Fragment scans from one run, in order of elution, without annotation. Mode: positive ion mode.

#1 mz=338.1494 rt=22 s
219.0869:4 220.0945:6 221.1022:12 248.0892:3 249.0972:3 265.0915:100 266.0990:63 293.0857:64

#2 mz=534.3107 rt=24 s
112.8956:47 114.8924:87 116.8922:16 136.9392:37 138.9375:15 204.9682:14 236.9344:22 254.8543:14 256.8540:27 268.8308:13 272.8248:56 277.0960:25 278.0969:39 278.8997:48 280.9017:28 286.9735:30 287.9740:29 292.8737:27 294.8737:100 296.8692:56 302.9428:17 310.8606:28 318.9300:17 370.8590:31 376.8816:59 400.9198:13 434.8327:15 436.8316:92 452.7737:17 452.8076:84 458.8783:26 474.1313:14 474.8750:66 516.1693:47 517.2850:16 534.3103:99

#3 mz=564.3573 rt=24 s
112.8954:19 114.8923:12 133.0841:10 136.9395:51 138.9371:53 202.9685:16 218.9423:45 220.9393:56 234.9170:9 236.9139:15 284.9715:26 286.8007:9 286.9702:12 292.8756:23 294.0705:9 294.8705:19 300.9455:62 301.9464:12 302.9436:94 308.8478:9 309.0648:11 310.0663:9 316.9182:13 318.9167:52 382.9489:12 384.9487:22 400.9211:41 464.9510:32 465.9551:11 466.7863:33 466.9503:69 481.9230:9 482.9240:64 546.2150:8 547.3298:34 564.3586:100

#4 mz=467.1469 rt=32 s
138.9379:1 144.9265:2 145.0990:1 147.1151:1 160.8999:2 201.1618:1 220.9401:1 264.1587:1 300.9453:1 301.1362:1 302.9398:1 303.1300:1 303.1525:1 308.9329:1 321.2563:1 324.8977:1 324.9142:1 337.0209:2 338.0229:2 339.2655:3 369.0862:1 384.9180:1 385.1554:1 385.2365:1 393.0841:2 394.0877:7 407.1150:1 407.2102:1 409.1604:4 414.2989:19 432.3079:8 449.2664:2 449.3284:1 450.1498:6 450.3183:12 467.1454:100

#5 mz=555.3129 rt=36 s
112.0880:3 119.0836:2 133.0658:2 140.1174:3 141.1123:72 146.0974:2 303.1330:2 309.1383:2 322.1647:2 413.2026:3 437.1877:8 437.2108:2 438.1944:6 453.1650:2 454.1749:3 455.1645:5 456.2371:27 468.2394:6 495.1331:4 535.1588:6 538.3902:2 555.3143:100

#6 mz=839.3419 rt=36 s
425.1332:25 453.1649:100 839.3359:13

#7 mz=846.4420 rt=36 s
119.0855:13 135.0800:4 281.1371:7 415.2097:100 432.2361:45 846.4376:21

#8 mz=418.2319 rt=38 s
91.0549:3 117.0700:5 118.0768:3 119.0861:100 120.0894:90 121.0926:25 122.0973:6 134.0685:3 135.0800:3 136.0829:5 137.0860:4 383.2749:4

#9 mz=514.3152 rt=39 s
55.0578:1 83.0869:2 100.1132:28 119.0860:13 135.0805:3 281.1381:2 295.1182:1 415.2106:18 454.1602:2 512.6668:1 514.3154:100

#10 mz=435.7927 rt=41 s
107.0863:2 108.0901:2 117.0122:3 119.0851:28 120.0890:43 121.0930:11 129.0500:3 135.0807:13 136.0836:13 137.0889:6 147.0224:4 165.0295:4 166.0328:3 183.0405:4 229.0019:14 230.0039:7 281.1358:2 283.1426:10 284.1491:6 299.1364:4 376.2622:11 380.1090:7 401.2136:2 418.2194:36 419.2230:100

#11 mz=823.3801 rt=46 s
409.1736:11 437.1928:100 823.3782:31

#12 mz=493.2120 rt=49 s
117.0099:2 165.0310:3 175.0159:7 231.0770:2 275.0666:5 321.0288:4 331.1299:33 339.0372:3 364.1736:2 377.0912:14 387.1920:16 395.1014:26 433.1531:19 448.2093:3 451.1636:100 476.3013:4 493.2116:76

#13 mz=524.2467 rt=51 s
321.0292:2 331.1302:14 377.0895:8 387.1914:10 395.0995:19 433.1526:11 451.1629:100 507.2241:5

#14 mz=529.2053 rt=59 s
409.1736:17 473.1456:100 529.2076:38

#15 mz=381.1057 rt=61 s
59.0624:1 95.0863:2 102.1302:7 103.1246:2 133.0665:5 157.1029:1 172.9397:7 185.0942:3 238.9240:3 239.1302:2 260.9567:10 261.1170:5 298.9517:4 321.1302:1 321.1884:3 321.2011:4 321.2453:2 331.2607:4 339.1467:2 343.2224:1 349.2309:3 381.1089:100

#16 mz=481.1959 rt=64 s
104.9925:4 119.0844:5 133.0652:20 133.0880:5 147.1200:8 157.1032:24 165.0279:8 184.0711:9 185.0970:38 195.0392:53 313.1195:28 338.9698:16 369.0608:12 376.8954:17 420.1837:17 421.1389:9 421.1587:36 421.2180:17 421.2340:26 421.2649:4 425.1113:100 446.3329:4 463.3053:14 464.1691:9

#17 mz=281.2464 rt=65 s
55.0575:3 57.0723:7 69.0372:5 71.0882:3 81.0802:3 83.0870:4 91.0581:7 93.0343:3 95.0864:4 98.9777:3 107.0847:5 119.0842:5 121.0279:11 122.0328:3 123.0343:4 123.1148:5 129.0535:3 133.0637:5 133.1021:4 135.0793:23 137.1308:6 147.0648:3 149.0227:58 150.0266:92 151.0281:100 155.1460:3 169.1247:3 175.1467:3 180.9782:3 206.0906:6 207.0901:14 207.1014:4 225.1004:5 245.2263:4 263.2369:9 281.2483:22

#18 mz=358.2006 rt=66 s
91.0541:16 95.0867:2 98.9762:7 115.0455:4 123.1213:2 133.0861:2 149.0220:32 152.0616:4 193.1224:2 205.0846:26 221.1142:3 228.0863:2 247.0499:3 253.1450:11 253.2529:3 256.9627:56 263.2372:5 265.0616:5 273.2290:2 274.9753:25 277.1803:5 281.2147:4 281.2462:19 298.9499:10 299.2546:4 309.2060:4 309.2402:10 313.1410:33 314.1469:2 323.2184:5 323.2571:10 340.2855:5 341.0938:74 341.2286:5 341.2696:17 358.2000:100

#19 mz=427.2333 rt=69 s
59.0621:22 88.1106:5 104.9916:3 119.0869:8 133.0661:3 134.0688:3 185.1139:4 262.9792:10 267.1918:1 286.2428:4 306.9380:1 309.2380:3 329.1192:3 340.2558:1 344.9857:9 363.3218:2 409.2794:10 409.3137:3 427.2349:100

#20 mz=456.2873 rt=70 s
59.0628:4 60.0602:1 88.0773:2 88.1134:8 98.0980:2 156.1384:27 295.1905:1 361.2842:1 398.2496:1 402.3453:2 403.3217:2 420.3514:1 456.2845:100

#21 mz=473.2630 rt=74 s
59.0627:36 119.0852:1 396.3523:1 413.3052:1 456.2477:2 473.2643:100

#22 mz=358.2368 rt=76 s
72.0812:4 81.0737:2 82.0699:3 88.1151:2 98.9766:5 105.0342:2 115.0431:3 121.0994:3 133.0635:3 133.0996:5 137.0554:2 142.1211:12 153.0580:2 165.0586:3 179.1046:3 189.1241:3 193.1215:10 197.0781:2 205.0854:2 214.9540:2 221.1173:4 225.1417:3 249.1815:3 253.1418:10 256.9644:18 274.9756:12 277.1803:3 281.2094:17 291.2244:3 309.2057:30 309.2438:14 323.2550:2 341.0932:59 341.2319:5 341.2679:5 358.2369:100

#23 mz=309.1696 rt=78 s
57.0749:3 69.0332:2 81.0699:3 83.0505:2 89.0617:4 105.0704:4 131.0830:4 133.0640:100 133.1023:5 136.9339:2 137.0606:2 141.0935:5 151.0750:2 159.1165:7 181.0439:2 184.0768:4 187.1107:3 191.0882:2 193.1274:5 201.0887:3 221.1154:4 231.0997:30 231.2089:3 240.1015:2 249.1116:18 253.1408:4 277.1818:7 277.2148:3 281.2123:8 292.2538:9 309.1666:6

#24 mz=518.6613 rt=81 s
88.1140:9 104.1101:8 146.9807:30 159.0613:12 177.1322:20 184.0717:67 313.2739:13 381.3022:29 437.1989:41 455.1886:100 456.1833:21 457.1952:32 459.2392:63 459.2520:21 473.2105:21 482.3757:22 483.3712:43 488.2658:55 500.3760:22 501.3741:44

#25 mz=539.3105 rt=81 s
86.0980:1 104.1069:14 118.9200:1 125.0000:4 162.9464:2 163.0154:1 166.0607:1 184.0736:28 192.9564:1 222.0172:1 240.1002:2 261.1080:1 319.1919:5 319.2190:1 320.1956:1 337.2756:5 371.1914:1 391.3479:2 400.1664:1 443.2552:3 455.1863:8 473.1954:2 474.1981:1 475.3420:1 499.2117:2 500.7707:1 502.2621:3 502.3268:19 503.3332:2 503.4099:4 504.4034:2 509.7776:6 510.2805:4 521.4221:2 522.4106:1 539.3130:100

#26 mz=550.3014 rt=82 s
86.1049:5 104.1071:25 119.0920:12 120.9688:3 161.0165:8 184.0743:16 185.0773:12 203.0073:8 206.0656:5 262.0803:12 272.2603:5 283.1693:6 319.1978:14 367.2791:7 447.2389:18 455.1917:11 491.2748:100 507.2349:16 520.3401:8 533.2466:13 533.2749:3 533.3851:8 542.3204:12 550.3055:94

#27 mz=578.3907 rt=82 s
104.1080:4 184.0734:15 502.3289:6 520.3389:100 561.2708:4 578.3882:12

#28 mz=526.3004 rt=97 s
86.0962:3 89.0620:1 104.1083:13 125.0002:2 133.0853:2 162.9458:1 177.1127:2 184.0736:20 185.0774:4 186.0749:3 203.0081:8 206.0543:1 262.0773:6 301.1395:2 313.2722:2 327.2021:11 419.1884:3 459.2441:19 467.2730:14 475.2267:4 476.2179:2 478.2543:1 483.2499:9 508.2774:2 509.3725:6 509.4022:11 518.3220:18 526.3008:100

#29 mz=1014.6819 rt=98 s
459.2471:22 460.2511:15 518.3207:85 519.3246:100

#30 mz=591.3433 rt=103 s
59.0623:7 88.1146:1 104.1075:1 119.0843:1 133.0877:2 177.1129:1 203.0052:1 228.9976:1 279.2276:2 389.3427:1 436.1723:1 492.2344:2 511.4403:2 518.3253:3 531.1895:5 537.4278:1 539.3107:5 539.8090:1 555.4410:2 561.3112:1 573.4510:15 574.4144:2 574.4567:1 591.3439:100

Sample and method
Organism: Homo sapiens
Preparation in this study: Serum lipid extraction.
Clinical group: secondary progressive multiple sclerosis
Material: serum
Method: LC-QTOF positive mode
Title: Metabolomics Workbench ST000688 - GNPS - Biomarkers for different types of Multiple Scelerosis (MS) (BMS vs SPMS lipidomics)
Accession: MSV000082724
